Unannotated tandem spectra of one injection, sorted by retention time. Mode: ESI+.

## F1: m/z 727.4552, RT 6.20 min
60-100%: [727.459]
25-60%: [301.141]
5-25%: [127.040; 202.975; 259.154; 262.919; 264.254; 285.107; 301.058; 310.212; 376.874; 449.047; 450.042; 451.037; 452.051; 488.062; 498.174; 507.273; 561.306; 564.815; 684.065; 723.517]

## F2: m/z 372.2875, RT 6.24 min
60-100%: [372.289]
5-25%: [75.012; 105.069; 106.076; 122.096; 123.107; 140.057; 148.078; 164.113; 190.156; 191.125; 202.043; 232.196; 286.214; 287.219; 288.235; 302.095; 302.211; 304.226; 337.363; 344.297; 370.269]

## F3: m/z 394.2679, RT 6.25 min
60-100%: [394.273]
5-25%: [149.026; 239.091; 279.213; 295.192; 298.182; 303.234; 307.198; 310.153; 319.221; 336.198; 337.151; 337.239]
0-5%: [164.016; 226.044; 243.090; 329.163; 353.183; 354.377]

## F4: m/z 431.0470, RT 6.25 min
60-100%: [140.052]
25-60%: [142.048; 157.080; 183.061; 395.078; 429.057]
5-25%: [141.057; 142.023; 149.030; 152.058; 155.030; 168.050; 184.054; 185.054; 226.949; 237.108; 391.069; 391.199; 397.229; 397.733; 428.063; 428.275]

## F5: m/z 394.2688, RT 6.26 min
60-100%: [394.272]
5-25%: [319.221]
0-5%: [123.102; 140.056; 182.080; 198.189; 199.024; 199.176; 220.111; 234.860; 236.079; 271.203; 272.132; 281.132; 281.209; 293.035; 314.850; 351.159; 355.150; 358.300; 372.205; 388.723]

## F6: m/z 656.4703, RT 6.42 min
60-100%: [252.196]
25-60%: [253.199; 365.279; 478.362]
5-25%: [140.056; 189.787; 224.205; 225.208; 226.889; 226.946; 237.024; 250.175; 363.266; 366.284; 368.303; 394.275; 404.185; 479.368; 560.881; 563.694; 581.457; 654.400]

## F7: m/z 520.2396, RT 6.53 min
60-100%: [520.243]
0-5%: [125.131; 198.107; 210.117; 306.853; 309.211; 315.072; 347.191; 363.196; 381.871; 395.133; 434.847; 435.134; 441.392; 447.273; 466.991; 480.494; 489.488; 507.501; 515.857; 517.353; 518.305]

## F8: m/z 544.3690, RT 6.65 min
60-100%: [544.370]
5-25%: [279.196; 501.506; 510.154; 511.009]
0-5%: [198.071; 212.132; 240.160; 272.171; 283.117; 290.170; 345.379; 347.836; 359.200; 369.059; 430.075; 447.231; 481.000; 487.301; 498.489; 498.987; 541.356]

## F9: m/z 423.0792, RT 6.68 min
60-100%: [252.994; 254.992; 423.083]
25-60%: [154.068; 189.020; 420.257]
5-25%: [69.031; 140.049; 140.138; 141.026; 145.063; 153.047; 181.040; 253.045; 253.999; 288.924; 321.149; 324.182; 332.838; 339.784; 365.162; 421.225]

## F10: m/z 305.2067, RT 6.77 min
60-100%: [305.210]
0-5%: [96.040; 109.092; 123.109; 128.953; 153.088; 175.117; 196.096; 225.150; 230.887; 235.144; 245.186; 249.185; 251.177; 261.154; 269.240; 269.874; 271.164; 274.148; 277.211; 291.307; 303.114]

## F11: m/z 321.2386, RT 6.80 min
60-100%: [321.239]
25-60%: [249.145]
5-25%: [133.088; 135.112; 164.943; 179.105; 180.112; 199.134; 200.938; 221.048; 221.110; 233.076; 235.129; 237.141; 250.156; 253.952; 263.908; 273.111; 277.100; 277.221; 319.143; 319.223]

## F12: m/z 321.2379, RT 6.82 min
60-100%: [321.241]
5-25%: [123.043; 125.055; 149.095; 178.978; 190.932; 221.113; 250.150; 288.035; 319.191; 319.229]
0-5%: [137.134; 163.145; 180.119; 192.111; 211.081; 234.903; 249.157; 252.956; 259.199; 301.089; 306.198]

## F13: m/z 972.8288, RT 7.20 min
60-100%: [496.913; 498.911]
25-60%: [422.962; 424.960; 426.958; 460.938; 494.916; 500.907]
5-25%: [184.002; 226.954; 400.982; 402.977; 425.961; 428.958; 458.937; 462.931; 463.941; 464.930; 495.921; 497.917; 499.913; 502.908]

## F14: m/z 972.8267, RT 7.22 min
60-100%: [496.913; 498.911]
25-60%: [494.917; 500.905]
5-25%: [402.980; 422.961; 424.960; 425.967; 426.956; 458.940; 460.934; 461.940; 462.934; 464.928; 495.918; 497.913; 499.914; 502.908]
0-5%: [183.999; 423.965; 427.959; 428.956]

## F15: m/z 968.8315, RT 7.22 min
60-100%: [494.916; 496.913]
25-60%: [422.963; 460.935; 497.914; 498.910]
5-25%: [182.012; 183.998; 185.995; 187.001; 255.950; 400.979; 402.978; 424.960; 425.959; 426.956; 458.941; 462.933; 495.917; 499.913; 500.902]
0-5%: [257.944]

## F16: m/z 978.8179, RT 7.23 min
60-100%: [498.908; 500.905]
25-60%: [464.931; 496.910; 499.912; 502.903]
5-25%: [182.013; 257.946; 422.962; 424.961; 426.957; 458.944; 460.933; 461.938; 462.928; 463.928; 465.935; 495.918; 497.911; 501.906; 503.912; 504.908]

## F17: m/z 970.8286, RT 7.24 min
60-100%: [494.918; 496.913; 498.911]
5-25%: [422.961; 424.959; 458.938; 460.935; 462.932; 495.916; 497.916; 499.915; 500.909]
0-5%: [365.005; 425.965; 426.957; 502.907]

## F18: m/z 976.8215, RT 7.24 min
60-100%: [498.909]
25-60%: [462.930; 496.914; 500.909]
5-25%: [183.997; 391.167; 402.975; 422.958; 423.963; 424.956; 425.958; 426.958; 429.959; 460.934; 461.937; 464.932; 494.916; 497.917; 499.908; 501.906; 502.905; 503.897]

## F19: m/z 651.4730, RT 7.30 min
60-100%: [337.236]
25-60%: [263.162]
5-25%: [338.239]
0-5%: [222.157; 264.164]

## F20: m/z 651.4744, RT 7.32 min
60-100%: [337.235]
5-25%: [263.162; 338.239]
0-5%: [264.164]

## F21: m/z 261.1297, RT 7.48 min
60-100%: [261.130]
5-25%: [106.980; 115.014; 127.037; 149.023; 152.147; 160.102; 162.973; 167.043; 181.946; 203.103; 207.104; 240.163; 258.277; 259.083; 259.112; 259.167; 259.284]

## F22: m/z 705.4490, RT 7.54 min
60-100%: [705.456]
5-25%: [140.054; 143.061; 158.960; 168.990; 203.150; 226.952; 244.171; 250.175; 253.099; 337.264; 362.923; 371.292; 387.248; 425.230; 436.188; 496.092; 512.125; 524.372; 562.051; 600.530; 701.391]

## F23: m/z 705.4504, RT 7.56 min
60-100%: [705.451]
5-25%: [195.007; 240.108; 253.096; 264.170; 277.937; 309.190; 322.882; 358.273; 372.067; 374.216; 407.216; 412.708; 430.913; 431.926; 456.297; 459.273; 464.350; 586.344; 610.688; 621.377; 688.826]

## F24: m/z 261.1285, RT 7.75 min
60-100%: [261.131]
5-25%: [140.139; 200.107; 206.137; 212.884; 219.111; 220.117; 221.155; 222.803; 225.952; 230.129; 235.208; 242.154; 258.277; 259.079; 259.113; 259.284]

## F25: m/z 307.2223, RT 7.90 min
60-100%: [307.225]
5-25%: [305.157]
0-5%: [93.073; 101.060; 119.071; 133.983; 139.109; 141.016; 149.038; 182.863; 183.067; 191.103; 194.128; 197.151; 235.046; 262.081; 265.152; 273.082; 286.948; 291.269; 291.351; 305.239]

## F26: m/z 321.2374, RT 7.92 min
60-100%: [321.240]
25-60%: [319.224]
5-25%: [121.064; 129.988; 185.136; 190.996; 209.140; 245.189; 275.203; 277.928; 278.223; 290.109; 301.214; 302.140; 304.098; 317.093; 319.138; 319.180]
0-5%: [134.020; 255.906; 261.141; 307.254]

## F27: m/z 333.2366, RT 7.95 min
60-100%: [333.241]
5-25%: [122.983; 144.039; 190.932; 247.892; 257.111; 272.986; 288.163; 295.021; 302.098; 312.129; 313.252; 313.291; 331.096; 331.204; 331.269]

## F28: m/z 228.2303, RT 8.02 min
60-100%: [228.232]
25-60%: [145.933]
5-25%: [95.084; 113.120; 117.935; 124.023; 128.956; 135.988; 144.000; 158.963; 163.955; 170.947; 184.971; 185.111; 186.956; 187.895; 195.180; 208.062; 217.133; 225.055; 226.113]

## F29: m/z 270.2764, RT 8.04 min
60-100%: [270.279]
5-25%: [116.112; 200.124]
0-5%: [111.116; 113.095; 118.967; 128.949; 140.115; 178.024; 182.954; 183.067; 188.875; 201.082; 215.079; 215.178; 233.849; 240.123; 255.209; 255.238; 268.183]

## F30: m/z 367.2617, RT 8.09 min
60-100%: [367.265]
25-60%: [303.266]
5-25%: [69.034; 304.269; 321.117; 365.265]
0-5%: [107.975; 131.089; 133.171; 187.063; 203.051; 259.122; 299.203; 301.181; 307.222; 318.888; 327.234; 329.250; 337.279; 349.270; 353.711; 365.134]

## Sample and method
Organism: Cyanobacteria
Acquired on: maXis
Preparation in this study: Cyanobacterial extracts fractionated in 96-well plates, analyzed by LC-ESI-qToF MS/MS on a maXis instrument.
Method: LC-ESI-qToF MS/MS, maXis
Project: Cyanobacteria
